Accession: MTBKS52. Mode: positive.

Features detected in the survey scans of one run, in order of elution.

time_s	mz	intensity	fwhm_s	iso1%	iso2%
973	657.567	1.7e1	5	-	-
973	468.420	1.6e1	4	-	-
974	552.507	7.7e1	8	-	-
974	144.985	6.5e1	11	-	-
974	607.543	4.6e1	8	-	-
974	588.510	4.6e1	7	-	-
974	662.599	4.6e1	5	-	-
974	129.991	1.9e1	10	-	-
974	514.499	1.6e1	4	-	-
974	620.563	7.6e1	5	-	-
974	554.529	6.2e1	6	-	-
974	650.605	6.0e1	6	-	-
974	524.486	4.7e1	7	-	-
974	591.524	3.8e1	2	-	-
974	575.492	3.6e1	6	-	-
974	688.612	3.5e1	9	-	-
974	413.262	2.8e1	6	-	-
974	631.563	2.7e1	2	-	-
974	537.486	2.6e1	7	-	-
974	136.025	1.5e1	5	-	-
975	636.591	6.7e1	8	-	-
975	534.463	4.3e1	8	-	-
975	605.527	3.9e1	4	-	-
975	601.492	3.2e1	7	-	-
975	273.153	2.7e1	3	-	-
975	129.987	1.9e1	7	-	-
975	223.983	1.6e1	5	-	-
975	656.174	5.5e1	3	-	-
975	223.060	4.3e1	4	-	-
975	595.559	3.9e1	2	-	-
975	529.344	1.9e1	6	-	-
976	551.501	3.9e1	7	-	-
976	637.603	3.8e1	9	-	-
976	583.568	3.0e1	6	-	-
976	645.565	2.8e1	5	-	-
976	617.538	2.5e1	7	-	-
976	494.441	2.3e1	8	-	-
976	506.436	2.2e1	5	-	-
976	482.431	2.2e1	5	-	-
976	112.522	1.5e1	12	-	-
976	580.539	8.8e1	32	-	-
976	632.564	5.9e1	4	-	-
976	635.573	3.9e1	9	-	-
976	600.505	3.7e1	4	-	-
976	547.467	2.4e1	3	-	-
976	693.656	1.7e1	6	-	-
977	646.578	6.4e1	10	-	-
977	659.571	2.9e1	4	-	-
977	528.513	2.4e1	6	-	-
977	158.963	1.9e1	6	-	-
977	579.248	1.5e1	4	-	-
977	524.476	5.2e1	9	-	-
977	676.636	4.4e1	3	-	-
977	675.599	2.7e1	4	-	-
977	544.465	2.3e1	5	-	-
977	215.124	2.0e1	5	-	-
977	521.459	1.9e1	8	-	-
978	526.484	3.6e1	5	-	-
978	647.595	3.2e1	4	-	-
978	642.554	2.9e1	6	-	-
978	617.524	2.9e1	5	-	-
978	542.515	2.6e1	5	-	-
978	714.637	2.3e1	8	-	-
978	724.602	1.5e1	4	-	-
978	660.594	5.2e1	3	-	-
978	548.482	4.6e1	12	-	-
978	605.541	3.9e1	9	-	-
978	726.646	2.3e1	6	-	-
978	587.475	2.2e1	6	-	-
979	536.485	5.4e1	10	-	-
979	690.631	4.4e1	7	-	-
979	678.642	3.6e1	4	-	-
979	645.573	2.9e1	7	-	-
979	186.973	2.9e1	5	-	-
979	111.526	2.0e1	13	-	-
979	576.509	6.7e1	8	-	-
979	596.576	6.5e1	6	41	-
979	632.570	6.0e1	8	-	-
979	581.551	4.2e1	5	-	-
979	556.535	3.6e1	11	-	-
979	589.513	3.3e1	5	-	-
979	141.975	3.2e1	4	-	-
979	561.481	2.8e1	6	-	-
979	625.612	2.5e1	9	-	-
979	145.961	1.6e1	3	-	-
980	540.509	5.5e1	16	-	-
980	616.536	5.4e1	14	-	-
980	550.490	5.4e1	9	-	-
980	184.984	4.4e1	3	-	-
980	716.646	2.5e1	4	-	-
980	506.435	1.8e1	6	-	-
980	594.553	7.8e1	2	-	-
980	144.986	7.3e1	8	-	-
980	662.606	5.1e1	8	-	-
980	638.602	4.7e1	4	-	-
980	607.555	4.5e1	15	-	-
980	532.449	2.7e1	5	-	-
980	549.483	2.7e1	4	-	-
980	670.577	2.6e1	4	-	-
980	497.451	1.8e1	6	-	-
980	597.461	1.6e1	3	-	-
981	554.524	6.1e1	5	-	-
981	621.563	4.2e1	5	-	-
981	139.991	3.5e1	8	-	-
981	653.627	2.5e1	3	-	-
981	515.343	1.8e1	4	-	-
981	484.462	1.6e1	4	-	-
981	470.433	1.5e1	3	-	-
981	565.516	4.6e1	6	-	-
981	182.970	3.3e1	5	-	-
981	494.437	2.7e1	5	-	-
981	708.681	1.7e1	8	-	-
981	492.428	1.6e1	9	-	-
982	578.518	7.6e1	4	-	-
982	620.570	7.0e1	20	-	-
982	574.496	4.8e1	16	-	-
982	522.460	3.8e1	8	-	-
982	226.947	2.9e1	6	-	-
982	552.513	6.6e1	12	-	-
982	550.500	5.7e1	8	-	-
982	674.603	4.3e1	11	-	-
982	577.519	3.9e1	5	-	-
982	642.546	3.5e1	15	-	-
982	647.579	3.1e1	8	-	-
983	650.606	5.6e1	6	-	-
983	646.584	5.0e1	5	-	-
983	584.544	2.6e1	3	-	-
983	635.584	2.5e1	5	-	-
983	629.529	2.4e1	3	-	-
983	590.524	7.0e1	11	-	-
983	660.602	5.0e1	5	-	-
983	560.480	3.7e1	11	-	-
983	546.467	2.2e1	8	-	-
983	728.656	1.6e1	4	-	-
984	619.555	4.4e1	14	-	-
984	581.540	3.7e1	5	-	-
984	567.530	3.6e1	8	-	-
984	686.602	3.3e1	7	-	-
984	586.476	3.2e1	8	-	-
984	663.616	2.8e1	7	-	-
984	636.601	6.9e1	5	-	-
984	562.493	5.9e1	23	-	-
984	630.551	5.5e1	27	-	-
984	553.519	3.9e1	7	-	-
984	623.573	3.1e1	5	-	-
985	624.150	7.2e1	5	-	-
985	596.572	6.2e1	6	-	-
985	549.472	2.9e1	5	-	-
985	103.966	2.0e1	4	-	-
985	648.591	6.7e1	17	-	-
985	582.555	5.9e1	7	-	-
985	613.139	5.8e1	7	47	-
985	524.482	4.9e1	9	-	-
985	537.478	3.1e1	3	-	-
985	640.168	2.5e1	3	-	-
985	572.481	2.3e1	5	-	-
986	625.160	5.0e1	7	-	-
986	551.490	3.3e1	4	-	-
986	184.986	3.2e1	6	-	-
986	273.158	3.2e1	5	-	-
986	633.582	3.0e1	6	-	-
986	601.494	2.8e1	7	-	-
986	555.531	2.6e1	5	-	-
986	612.449	1.4e1	6	-	-
986	604.546	6.6e1	5	-	-
986	615.107	5.3e1	5	-	-
986	644.570	4.7e1	11	-	-
986	265.956	3.7e1	3	-	-
987	652.603	4.6e1	5	-	-
987	714.638	2.2e1	7	-	-
987	338.326	2.2e1	5	-	-
987	701.626	2.2e1	8	-	-
987	615.532	1.9e1	3	-	-
987	589.501	3.5e1	5	-	-
987	522.465	3.1e1	5	-	-
987	531.426	1.7e1	5	-	-
987	514.509	1.7e1	5	-	-
988	602.517	5.3e1	10	-	-
988	814.467	3.7e1	6	-	-
988	600.504	3.6e1	6	-	-
988	749.476	2.9e1	5	-	-
988	528.514	2.0e1	5	-	-
988	507.430	1.6e1	3	-	-
988	624.162	5.9e1	4	-	-
988	635.578	3.6e1	8	-	-
988	638.168	3.5e1	4	-	-
988	143.963	2.5e1	8	-	-
988	496.450	2.4e1	6	-	-
988	498.472	2.3e1	6	-	-
989	582.558	6.5e1	16	-	-
989	646.581	5.6e1	5	-	-
989	674.603	5.2e1	4	-	-
989	704.648	3.1e1	8	-	-
989	103.963	2.3e1	7	-	-
989	618.543	7.3e1	4	-	-
989	564.518	5.9e1	3	-	-
989	554.525	5.1e1	4	-	-
989	538.501	4.9e1	3	-	-
990	576.506	6.0e1	14	-	-
990	705.464	3.6e1	4	-	-
